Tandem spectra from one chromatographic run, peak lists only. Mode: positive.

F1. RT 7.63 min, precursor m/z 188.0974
188.0975=100, 146.0811=72, 118.0816=47, 143.0919=39, 144.1008=32,
115.0728=22, 170.0833=17, 142.0854=13, 117.0742=10, 116.0766=8,
145.1048=7, 98.1218=5, 147.0833=5, 116.9730=5, 84.0937=5,
167.1376=4, 119.0852=4, 119.9839=3, 161.0276=3, 163.9765=3,
160.1001=3, 173.9990=3, 123.0443=3, 128.0717=3, 140.0085=3,
91.0660=2, 114.0730=2, 119.9975=2

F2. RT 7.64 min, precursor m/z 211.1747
211.1749=100, 98.0734=14, 86.1072=11, 154.1038=4, 183.1746=4,
114.1085=3, 152.0893=3, 151.1308=3, 134.0946=3, 119.0680=2,
195.1292=2, 123.1018=2, 184.1815=2, 139.1505=2, 153.0892=2,
138.1474=2, 149.1295=1

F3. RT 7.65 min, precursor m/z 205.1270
188.0977=100, 146.0805=26, 144.1016=12, 189.1011=11, 118.0815=10,
159.1146=8, 205.1281=6, 143.0917=5, 132.0986=3, 142.0858=3

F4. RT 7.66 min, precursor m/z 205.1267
188.0977=100, 146.0807=21, 118.0804=13, 189.1029=12, 144.1005=8,
132.1003=6, 159.1142=6, 143.0920=6, 205.1268=5, 170.0825=3,
115.0705=3

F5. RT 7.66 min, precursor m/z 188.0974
188.0967=100, 146.0806=87, 118.0807=32, 144.1007=20, 143.0903=15,
115.0693=12, 117.0777=5, 91.0653=5, 119.0728=5, 181.9999=5,
171.0819=5, 146.1112=5, 143.1172=4, 145.0949=4, 147.0852=4,
103.0669=3, 145.9685=3, 86.1074=3, 165.9819=3, 185.0180=3,
118.9828=3, 163.9883=3

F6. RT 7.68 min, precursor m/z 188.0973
188.0988=100, 146.0795=97, 118.0811=41, 143.0930=33, 115.0726=15,
144.0984=13, 147.0861=11, 117.0756=11, 142.0835=11, 116.9677=8,
119.9916=5, 144.0588=5, 155.0840=5, 171.0836=4, 163.9867=4,
119.0818=3

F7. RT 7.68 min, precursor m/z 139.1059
139.1065=100, 121.0924=58, 109.0920=14, 111.1062=6, 79.0321=5,
108.0765=4, 120.0993=3, 110.0964=2

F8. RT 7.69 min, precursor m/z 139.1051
139.1060=100, 121.0938=35, 109.0925=9, 96.0871=7, 109.0499=5,
115.9801=3, 96.0215=3, 80.9587=3, 95.0979=2, 119.9621=2,
111.0983=2, 111.1129=2, 126.9853=2

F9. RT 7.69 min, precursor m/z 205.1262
188.0974=100, 146.0795=36, 118.0814=30, 159.1136=16, 144.1001=13,
132.0998=13, 143.0920=10, 170.0823=9, 189.1043=7, 115.0679=7,
130.0829=7, 117.0711=6, 205.1266=6, 142.0829=5, 160.1183=3

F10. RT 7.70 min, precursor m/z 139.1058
139.1051=100, 121.0927=45, 109.0909=19, 96.0810=4, 110.0840=3,
122.0391=3, 122.0950=2

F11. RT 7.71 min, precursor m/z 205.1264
188.0974=100, 146.0798=43, 118.0810=26, 144.1020=10, 132.0992=10,
189.0986=9, 159.1145=6, 205.1227=6, 170.0845=5, 130.0894=4,
143.0922=4, 115.0702=4, 117.0748=4

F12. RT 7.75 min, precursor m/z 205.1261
188.0967=100, 146.0790=41, 118.0802=24, 144.0995=12, 132.0976=10,
189.0997=9, 143.0896=8, 159.1135=8, 205.1282=7, 170.0841=6,
147.0834=6, 142.0910=5, 130.0805=4

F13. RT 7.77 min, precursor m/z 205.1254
188.0963=100, 146.0796=33, 118.0802=18, 144.1008=10, 132.0968=9,
189.0985=8, 159.1140=6, 143.0926=6, 142.0825=5, 170.0837=4,
117.0727=4, 115.0716=4, 205.1284=3

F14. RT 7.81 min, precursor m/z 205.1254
188.0965=100, 146.0802=34, 118.0796=18, 189.0991=14, 144.0991=13,
170.0843=11, 132.0972=8, 143.0921=8, 205.1240=6, 130.0852=5,
115.0692=5, 159.1147=5, 142.0828=4

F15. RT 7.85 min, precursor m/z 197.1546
197.1546=100, 154.0948=12, 169.1550=12, 98.0739=10, 124.1418=4,
180.1221=3, 111.1045=2, 155.1018=2, 178.1188=2, 142.0108=1,
143.9990=1

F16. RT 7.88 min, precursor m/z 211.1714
211.1723=100, 86.1075=12, 154.0957=12, 138.1482=6, 98.0723=6,
183.1725=5, 127.1045=3, 182.1241=3, 155.1713=3, 140.1677=3,
126.0708=3, 137.1252=2, 98.0586=2, 126.0936=2, 114.1039=2,
194.1407=2, 97.0774=2, 133.9915=2, 195.1480=1, 137.0844=1

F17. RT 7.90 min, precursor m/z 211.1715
211.1708=100, 86.1058=29, 98.0704=10, 155.0978=4, 155.1716=4,
183.1754=4, 95.0928=4, 125.0858=2, 166.1443=2, 153.0847=2,
114.1066=2, 132.0993=2, 136.1436=2, 140.1621=2, 192.1236=2,
193.0981=2, 138.1408=2, 87.1107=2, 150.0819=1, 167.1708=1,
194.1503=1, 99.8614=1, 209.1799=1

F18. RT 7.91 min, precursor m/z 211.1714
211.1718=100, 86.1067=14, 114.1054=6, 183.1699=5, 98.0718=4,
138.1465=4, 86.0704=2, 153.0616=2, 168.1718=2, 170.0701=2,
109.1134=1, 141.1638=1, 182.9912=1, 193.0980=1, 154.0963=1,
127.1032=1, 150.0799=1, 195.1388=1, 165.0902=1, 171.1180=1

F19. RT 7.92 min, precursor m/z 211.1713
211.1713=100, 86.1069=22, 138.1494=11, 183.1728=8, 98.0713=7,
114.1069=6, 154.0913=5, 155.1748=4, 153.0906=3, 87.1109=3,
166.1446=2, 126.1036=2, 130.9535=2, 84.0923=2, 108.0584=2,
137.1134=2, 151.1050=1, 185.1060=1

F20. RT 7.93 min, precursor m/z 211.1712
211.1720=100, 98.0732=12, 154.0929=12, 86.1076=9, 183.1720=5,
98.0519=5, 152.1460=4, 87.1108=4, 114.0745=3, 166.1443=3,
135.1089=3, 97.0873=3, 169.0971=3, 185.1945=3, 127.0544=2,
138.1439=2, 137.0874=2, 195.1459=2, 124.1080=2, 140.1566=1

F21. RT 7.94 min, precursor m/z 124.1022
124.1020=100, 124.0548=11, 123.1038=6, 123.9784=3, 124.1242=3

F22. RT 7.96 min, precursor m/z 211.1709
211.1710=100, 98.0726=17, 86.1072=10, 183.1708=7, 154.0941=6,
140.1619=4, 114.1064=3, 129.0638=3, 135.1167=3, 180.0909=3,
183.1483=3, 84.0575=3, 127.1008=2, 99.1010=2, 138.1188=2,
133.1154=2, 110.0769=2, 168.0918=2, 110.1180=2, 194.1439=2,
150.1448=2, 184.1767=2, 168.1605=1

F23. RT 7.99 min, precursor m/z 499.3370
499.3360=100, 497.3330=7, 496.2210=5, 229.1657=5, 175.0809=5,
292.9496=5, 497.5427=5, 142.0856=5, 339.0868=5, 465.1715=5,
208.0254=4, 249.0940=4, 302.8661=4, 303.8522=4, 367.2188=4,
496.3202=4, 137.1487=4, 220.1312=4, 238.9471=4, 163.9301=4,
203.1148=3, 205.1141=3, 290.8626=3, 497.4565=3, 304.0267=3,
496.8903=3, 458.3626=3, 455.3925=3

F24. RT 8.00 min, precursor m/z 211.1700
211.1700=100, 86.1064=30, 98.0692=11, 154.0931=10, 183.1723=10,
140.1612=7, 114.1035=6, 113.0820=3, 137.0872=3, 139.1366=3,
154.1231=3, 127.0877=2

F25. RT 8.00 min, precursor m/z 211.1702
211.1698=100, 98.0714=17, 86.1053=11, 154.0982=4, 183.1830=3,
169.0966=3, 137.0846=2, 150.1455=2, 165.1199=2, 155.1750=2,
135.1068=2, 104.0642=2, 138.1423=2, 140.9724=2, 154.0717=2,
95.1011=2, 87.1122=2, 179.1218=2, 154.1519=1

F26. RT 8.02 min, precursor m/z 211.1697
211.1706=100, 86.1056=34, 98.0720=15, 183.1679=10, 154.0882=7,
138.1396=6, 192.1304=4, 165.1623=3, 87.1089=3, 124.1106=3,
195.1259=3, 95.0630=2, 126.0570=2, 153.0839=2, 99.0786=2,
155.1717=2, 168.1801=2, 194.1427=2, 209.1440=2, 185.1890=2,
195.1042=2, 123.1223=2, 97.9972=2, 149.1511=2, 91.9834=2,
114.1022=2

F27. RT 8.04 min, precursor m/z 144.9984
121.9800=100, 123.9788=40, 144.9978=19, 118.0755=13, 131.9766=11,
114.0833=10, 131.9952=5, 132.0869=5, 93.9602=4

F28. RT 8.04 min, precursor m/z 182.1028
182.1032=100, 164.0912=22, 153.1543=17, 155.1367=11, 115.0727=9,
95.0973=8, 123.1059=8, 118.9822=6, 166.1286=6, 154.1537=6,
85.0794=5, 110.0830=5, 166.0955=5, 138.0954=5, 150.1003=5,
139.1024=4

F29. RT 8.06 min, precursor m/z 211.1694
211.1691=100, 86.1058=21, 98.0701=11, 183.1691=5, 184.1837=4,
86.0792=3, 194.1354=2, 120.0941=2, 154.0933=2, 110.0747=2,
114.1015=2, 138.1432=2, 149.1527=1, 138.8362=1, 169.1349=1

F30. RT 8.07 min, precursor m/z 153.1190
153.1185=100, 135.1067=41, 123.1058=26, 135.0849=23, 111.0855=15,
136.0561=14, 80.0603=12, 83.0681=12, 137.0394=12, 110.0946=9,
109.0851=8, 110.0728=6, 86.1046=5

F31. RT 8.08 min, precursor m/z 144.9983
121.9811=100, 123.9774=26, 144.9994=15, 118.0769=11, 117.9749=9,
124.0911=6, 116.9867=5, 130.0634=5, 133.9736=5, 86.0667=5,
125.9779=3

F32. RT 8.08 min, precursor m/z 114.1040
114.1041=100, 91.0102=12, 79.0615=7, 110.9686=7, 92.9593=6,
74.9451=4

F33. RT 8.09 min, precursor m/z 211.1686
211.1687=100, 86.1058=21, 98.0713=11, 138.1440=4, 155.0941=3,
114.1072=3, 183.1694=3, 167.1646=3, 184.1836=3, 155.1146=2,
151.1396=2, 155.1698=2, 185.0975=2, 110.0724=2, 170.2118=2,
150.1456=2, 194.1398=2, 152.0813=2, 154.0905=2, 168.1549=1,
192.1253=1

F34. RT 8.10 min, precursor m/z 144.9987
121.9796=100, 144.9970=17, 123.9767=16, 97.0621=4, 117.9767=4,
98.0683=3, 131.9703=3

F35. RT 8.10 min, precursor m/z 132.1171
86.1063=100, 132.1154=19, 111.0319=17, 106.0223=15, 88.0248=11,
123.9790=8, 88.0175=8

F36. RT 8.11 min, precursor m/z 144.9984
121.9791=100, 144.9988=31, 118.0758=16, 123.9761=14, 117.9708=9,
131.9672=8, 108.8729=8, 117.0717=6, 135.9847=6, 122.9838=6

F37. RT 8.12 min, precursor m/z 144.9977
121.9795=100, 123.9792=19, 145.0013=13, 99.0508=5, 85.0499=5,
122.9843=5, 132.9731=4, 133.9712=4

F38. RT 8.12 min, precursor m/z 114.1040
114.1027=100, 99.0152=10, 79.0622=8, 90.0061=6

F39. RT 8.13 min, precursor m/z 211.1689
211.1677=100, 86.1047=14, 183.1703=10, 154.0883=6, 114.1012=6,
138.0759=3, 141.0067=3, 126.1432=3, 155.0982=3, 98.0709=2,
138.1419=2, 156.1770=2, 194.1808=2, 135.1290=2, 109.0797=2,
170.1143=2, 194.1380=2, 195.0734=1, 155.1769=1, 115.0978=1

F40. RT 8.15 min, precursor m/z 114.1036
114.1032=100, 99.0198=40, 100.0120=14, 96.0948=7

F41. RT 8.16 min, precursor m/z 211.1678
211.1680=100, 86.1061=14, 114.1009=14, 98.0696=9, 154.0891=8,
183.1688=7, 170.2099=5, 195.1202=3, 111.1038=2, 95.0901=2,
127.0926=2, 138.1454=2, 164.0537=2, 166.1026=2, 86.0859=2,
122.0888=2, 137.1107=2, 192.1216=2, 171.1301=2

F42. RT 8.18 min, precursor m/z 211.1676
211.1676=100, 86.1042=24, 154.0896=17, 98.0703=7, 155.0919=5,
122.1037=4, 125.0879=3, 112.0417=2, 183.1703=2, 194.1289=2,
116.0250=2, 124.0764=2, 137.1105=2, 164.1224=2, 159.9560=2,
151.0877=1, 139.1445=1, 165.1468=1, 114.1056=1

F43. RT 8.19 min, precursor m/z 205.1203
188.0916=100, 146.0760=41, 144.0982=12, 205.1193=10, 118.0748=7,
170.0765=7, 132.0913=6, 159.1109=5, 133.0980=5, 165.1366=4,
91.0646=4, 84.0938=3, 147.0760=3

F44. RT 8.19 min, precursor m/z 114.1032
114.1039=100, 109.0199=10, 92.9579=9, 108.0223=6

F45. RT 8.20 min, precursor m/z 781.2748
781.2766=100, 372.1425=21, 299.0936=19, 371.1437=19, 373.1389=19,
355.1103=15, 225.0676=13, 430.1336=11, 356.1086=10, 300.0980=9,
357.1073=9, 297.1161=9, 301.0871=8, 285.0386=7, 267.0298=7,
359.0623=6, 446.1746=6, 223.0903=6, 167.0719=6, 226.0702=5,
429.1405=5, 431.1369=5, 224.0868=5, 286.0357=5, 503.1725=5,
371.1092=4, 375.1338=4, 298.1082=4

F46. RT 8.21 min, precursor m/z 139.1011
139.1016=100, 121.0938=26, 137.0874=11, 80.9590=9, 120.0592=9,
120.0842=5

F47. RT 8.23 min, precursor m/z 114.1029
114.1033=100, 97.0708=8, 108.0236=7, 92.9570=7, 99.0182=5,
86.0813=5, 97.0173=5

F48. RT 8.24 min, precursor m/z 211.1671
211.1670=100, 86.1065=22, 98.0706=19, 183.1665=12, 154.0927=7,
114.1004=6, 87.1099=4, 115.1014=3, 96.0855=2, 138.1421=2,
105.0812=2, 155.1707=2, 170.1212=2, 97.0745=2, 80.9498=1,
123.0843=1

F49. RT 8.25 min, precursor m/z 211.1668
211.1663=100, 86.1062=11, 98.0714=7, 154.0844=6, 183.1667=3,
127.0988=3, 113.1210=2, 138.1377=2, 135.1281=2, 156.1714=2,
136.1441=2, 87.1114=2, 151.1336=1, 183.1286=1, 185.2001=1,
168.0949=1, 209.1587=1, 114.1136=1, 184.1694=1, 194.1310=1

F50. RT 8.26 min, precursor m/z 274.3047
274.3044=100, 189.1314=11, 111.0718=9, 146.1134=9, 147.0959=8,
233.1589=8, 254.2717=8, 232.1866=7, 256.2894=7, 181.1052=7,
265.1700=7, 88.0862=4, 232.1252=4

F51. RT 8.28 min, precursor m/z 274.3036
274.3038=100, 238.1028=10, 88.0848=7, 231.1327=6, 257.3075=6,
219.1383=5, 102.0790=5, 129.0873=4, 201.1353=4, 233.1491=4,
235.1523=4, 251.1634=3, 230.1629=3

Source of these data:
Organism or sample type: Citrobacter freundii
Acquired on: maXis 4G
Study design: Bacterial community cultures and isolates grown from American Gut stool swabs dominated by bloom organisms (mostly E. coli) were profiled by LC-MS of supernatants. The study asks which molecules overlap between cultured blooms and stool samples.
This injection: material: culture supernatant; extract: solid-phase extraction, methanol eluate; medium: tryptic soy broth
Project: AMG Bloom Attack
